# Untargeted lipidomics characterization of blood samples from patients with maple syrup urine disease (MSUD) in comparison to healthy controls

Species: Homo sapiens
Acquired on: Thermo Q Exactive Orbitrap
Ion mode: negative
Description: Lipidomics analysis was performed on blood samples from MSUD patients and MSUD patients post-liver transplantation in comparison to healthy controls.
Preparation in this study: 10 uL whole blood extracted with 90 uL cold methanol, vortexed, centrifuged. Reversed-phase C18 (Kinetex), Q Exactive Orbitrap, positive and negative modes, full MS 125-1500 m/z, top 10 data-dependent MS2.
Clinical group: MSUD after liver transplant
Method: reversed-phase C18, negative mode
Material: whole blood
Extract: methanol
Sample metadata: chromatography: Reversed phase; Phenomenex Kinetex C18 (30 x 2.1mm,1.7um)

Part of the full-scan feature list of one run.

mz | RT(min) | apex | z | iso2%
215.0325 | 4.71 | 1.4e4 | - | -
428.8743 | 4.71 | 1.2e4 | - | -
407.1874 | 4.71 | 9.4e4 | - | -
192.9580 | 4.71 | 9.3e4 | - | -
176.9801 | 4.71 | 8.1e4 | - | -
421.2031 | 4.71 | 6.2e4 | 1 | -
212.9271 | 4.71 | 4.7e4 | - | -
219.9773 | 4.71 | 4.1e4 | - | -
379.1563 | 4.71 | 3.8e4 | - | -
194.9551 | 4.71 | 3.1e4 | - | -
401.1305 | 4.71 | 3.1e4 | - | -
394.1751 | 4.71 | 2.5e4 | - | -
240.9690 | 4.71 | 2.3e4 | - | -
237.9502 | 4.71 | 2.2e4 | - | -
214.9237 | 4.71 | 2.1e4 | - | -
247.0136 | 4.71 | 2.0e4 | - | -
392.9657 | 4.71 | 2.0e4 | - | -
192.9944 | 4.71 | 1.7e4 | - | -
179.9547 | 4.71 | 1.6e4 | - | -
210.9310 | 4.72 | 9.1e4 | - | -
238.9688 | 4.72 | 6.8e4 | - | -
220.9957 | 4.72 | 4.1e4 | - | -
178.9775 | 4.72 | 3.8e4 | - | -
202.9869 | 4.72 | 3.1e4 | - | -
157.0348 | 4.72 | 3.0e4 | - | -
359.0152 | 4.72 | 3.0e4 | - | -
376.9880 | 4.72 | 2.9e4 | - | -
203.9995 | 4.72 | 2.9e4 | - | -
271.9408 | 4.72 | 2.8e4 | - | -
403.0862 | 4.72 | 2.3e4 | - | -
243.9531 | 4.72 | 2.1e4 | - | -
419.2398 | 4.72 | 1.8e4 | - | -
299.0993 | 4.72 | 1.8e4 | - | -
171.0142 | 4.72 | 1.6e4 | - | -
283.0289 | 4.73 | 1.6e5 | 1 | 15
316.9793 | 4.73 | 1.2e5 | - | -
299.0066 | 4.73 | 1.2e5 | - | -
236.9922 | 4.73 | 1.2e5 | - | -
381.0099 | 4.73 | 6.1e4 | - | -
365.0321 | 4.73 | 5.9e4 | 1 | -
317.9764 | 4.73 | 3.6e4 | - | -
174.0012 | 4.73 | 3.0e4 | - | -
187.0094 | 4.73 | 2.4e4 | - | -
489.1908 | 4.73 | 1.7e4 | - | -
238.9890 | 4.73 | 1.7e4 | - | -
190.9854 | 4.73 | 1.7e4 | - | -
387.0268 | 4.74 | 1.5e5 | 1 | -
159.9747 | 4.74 | 1.2e5 | - | -
143.9904 | 4.74 | 7.8e4 | - | -
398.9825 | 4.74 | 7.4e4 | - | -
171.0266 | 4.74 | 6.4e4 | - | -
318.9746 | 4.74 | 4.6e4 | - | -
280.9787 | 4.74 | 3.3e4 | - | -
362.9822 | 4.74 | 3.2e4 | - | -
211.0583 | 4.74 | 3.2e4 | - | -
480.9855 | 4.74 | 3.0e4 | - | -
400.9777 | 4.74 | 3.0e4 | - | -
463.0125 | 4.74 | 2.8e4 | - | -
447.0354 | 4.74 | 2.3e4 | - | -
318.9952 | 4.74 | 2.2e4 | - | -
198.9750 | 4.74 | 2.0e4 | - | -
320.9721 | 4.74 | 1.9e4 | - | -
475.1751 | 4.74 | 1.8e4 | - | -
400.9984 | 4.74 | 1.7e4 | - | -
144.0267 | 4.74 | 1.6e4 | - | -
299.0439 | 4.74 | 1.6e4 | - | -
399.9797 | 4.74 | 1.6e4 | - | -
378.9564 | 4.74 | 1.4e4 | - | -
444.9857 | 4.74 | 1.4e4 | - | -
204.9649 | 4.74 | 1.4e4 | - | -
434.9487 | 4.74 | 1.2e4 | - | -
209.0039 | 4.74 | 1.1e4 | - | -
285.1711 | 4.74 | 1.1e4 | - | -
311.1175 | 4.74 | 1.0e4 | - | -
238.0742 | 4.74 | 9.6e3 | - | -
137.0263 | 4.75 | 5.2e4 | - | -
305.0599 | 4.75 | 4.6e4 | - | -
345.0160 | 4.75 | 4.5e4 | - | -
325.0172 | 4.75 | 3.8e4 | - | -
348.0012 | 4.75 | 3.5e4 | - | -
263.0129 | 4.75 | 3.4e4 | - | -
172.9572 | 4.75 | 3.2e4 | - | -
127.0001 | 4.75 | 3.0e4 | - | -
154.9464 | 4.75 | 2.7e4 | - | -
260.8739 | 4.75 | 2.4e4 | - | -
387.0631 | 4.75 | 2.3e4 | - | -
407.0205 | 4.75 | 2.3e4 | - | -
427.0192 | 4.75 | 2.2e4 | - | -
321.0339 | 4.75 | 1.8e4 | - | -
215.0048 | 4.75 | 1.8e4 | - | -
200.9446 | 4.76 | 9.7e4 | - | -
282.9484 | 4.76 | 5.9e4 | - | -
238.8916 | 4.76 | 3.6e4 | - | -
347.0034 | 4.76 | 2.3e4 | - | -
298.9227 | 4.76 | 2.3e4 | - | -
178.9624 | 4.76 | 2.2e4 | - | -
306.0770 | 4.76 | 1.9e4 | - | -
700.5295 | 4.76 | 1.9e4 | - | -
343.9954 | 4.76 | 1.6e4 | - | -
777.5641 | 4.76 | 1.5e4 | - | -
752.5560 | 4.76 | 1.5e4 | - | -
360.9902 | 4.76 | 1.3e4 | - | -
179.0738 | 4.76 | 9.5e3 | - | -
161.0994 | 4.76 | 6.9e4 | - | -
156.9801 | 4.76 | 5.0e4 | - | -
728.5606 | 4.76 | 1.6e4 | - | -
255.2465 | 4.76 | 1.6e4 | - | -
775.5485 | 4.76 | 1.5e4 | - | -
195.1497 | 4.76 | 1.4e4 | - | -
247.0825 | 4.76 | 1.2e4 | - | -
203.0920 | 4.77 | 4.7e4 | - | -
131.0337 | 4.77 | 2.8e4 | - | -
189.0762 | 4.77 | 1.7e4 | - | -
161.0810 | 4.77 | 1.6e4 | - | -
175.0604 | 4.77 | 1.6e4 | - | -
205.0713 | 4.77 | 1.1e4 | - | -
137.0232 | 4.77 | 1.1e4 | - | -
240.0590 | 4.77 | 1.1e4 | - | -
142.9429 | 4.77 | 9.7e3 | - | -
429.2132 | 4.77 | 8.2e3 | - | -
470.2547 | 4.78 | 4.7e4 | 2 | -
139.0220 | 4.78 | 2.2e4 | - | -
214.1526 | 4.78 | 1.8e4 | - | -
1138.1188 | 4.78 | 1.6e4 | - | -
141.0207 | 4.78 | 1.5e4 | - | -
217.0713 | 4.78 | 1.3e4 | - | -
461.1164 | 4.78 | 1.1e4 | - | -
169.0497 | 4.78 | 9.5e3 | - | -
199.0606 | 4.78 | 7.0e3 | - | -
165.0184 | 4.79 | 4.3e4 | - | -
198.8966 | 4.79 | 3.5e4 | - | -
965.5169 | 4.79 | 3.4e4 | 1 | -
276.8747 | 4.79 | 3.1e4 | - | -
471.2622 | 4.79 | 2.9e4 | 1 | -
196.9009 | 4.79 | 2.5e4 | - | -
744.5554 | 4.79 | 2.2e4 | 1 | -
481.2471 | 4.79 | 2.0e4 | 2 | -
200.8922 | 4.79 | 1.6e4 | - | -
456.2394 | 4.79 | 1.5e4 | 2 | -
749.5336 | 4.79 | 1.5e4 | - | -
779.5795 | 4.79 | 1.4e4 | - | -
633.0361 | 4.79 | 1.4e4 | - | -
189.0397 | 4.79 | 1.1e4 | - | -
215.0558 | 4.79 | 1.1e4 | - | -
315.2542 | 4.79 | 1.0e4 | - | -
494.2547 | 4.79 | 1.0e4 | - | -
768.5518 | 4.79 | 9.5e3 | - | -
741.5283 | 4.79 | 9.5e3 | - | -
282.9848 | 4.79 | 7.8e3 | - | -
185.1109 | 4.79 | 7.2e3 | - | -
482.2548 | 4.79 | 1.7e5 | 2 | -
174.9332 | 4.79 | 2.3e4 | - | -
722.5139 | 4.79 | 2.2e4 | 1 | -
468.2390 | 4.79 | 1.7e4 | 2 | -
496.2704 | 4.79 | 1.5e4 | 2 | -
743.5436 | 4.79 | 1.4e4 | - | -
746.5137 | 4.79 | 1.1e4 | - | -
739.5120 | 4.79 | 1.1e4 | - | -
380.2576 | 4.79 | 1.1e4 | - | -
729.5645 | 4.79 | 9.0e3 | - | -
317.1245 | 4.79 | 9.0e3 | - | -
717.5282 | 4.80 | 2.1e4 | - | -
457.2467 | 4.80 | 1.8e4 | - | -
469.2463 | 4.80 | 1.7e4 | - | -
885.5509 | 4.80 | 1.6e4 | 1 | -
1366.1424 | 4.80 | 1.5e4 | - | -
762.5054 | 4.80 | 1.5e4 | - | -
714.5089 | 4.80 | 1.1e4 | - | -
726.5454 | 4.80 | 1.1e4 | - | -
241.0564 | 4.80 | 8.7e3 | - | -
191.0554 | 4.80 | 7.8e3 | - | -
522.2380 | 4.81 | 2.2e4 | 2 | -
1397.8880 | 4.81 | 2.2e4 | 1 | -
378.2418 | 4.81 | 1.7e4 | - | -
495.2626 | 4.81 | 1.6e4 | 2 | -
671.4667 | 4.81 | 1.3e4 | - | -
765.5285 | 4.81 | 1.2e4 | - | -
411.0240 | 4.81 | 1.2e4 | - | -
313.2389 | 4.81 | 9.7e3 | - | -
283.2805 | 4.81 | 8.9e3 | - | -
305.2398 | 4.81 | 7.7e3 | - | -
163.0755 | 4.81 | 7.7e3 | - | -
344.9951 | 4.81 | 7.0e3 | - | -
229.1807 | 4.81 | 6.0e3 | - | -
329.0210 | 4.81 | 1.8e4 | - | -
740.5242 | 4.81 | 1.8e4 | - | -
673.4819 | 4.81 | 1.7e4 | - | -
1395.8721 | 4.81 | 1.4e4 | 1 | -
840.5719 | 4.81 | 1.4e4 | - | -
471.7640 | 4.81 | 1.0e4 | - | -
183.1382 | 4.81 | 8.1e3 | - | -
162.0186 | 4.81 | 6.5e3 | - | -
788.5460 | 4.82 | 1.1e5 | 1 | 16
838.5600 | 4.82 | 7.4e4 | - | -
786.5306 | 4.82 | 3.7e4 | 1 | -
247.0175 | 4.82 | 2.5e4 | - | -
141.0196 | 4.82 | 2.3e4 | - | -
699.4973 | 4.82 | 1.3e4 | - | -
824.5449 | 4.82 | 1.0e4 | - | -
352.9822 | 4.82 | 9.8e3 | - | -
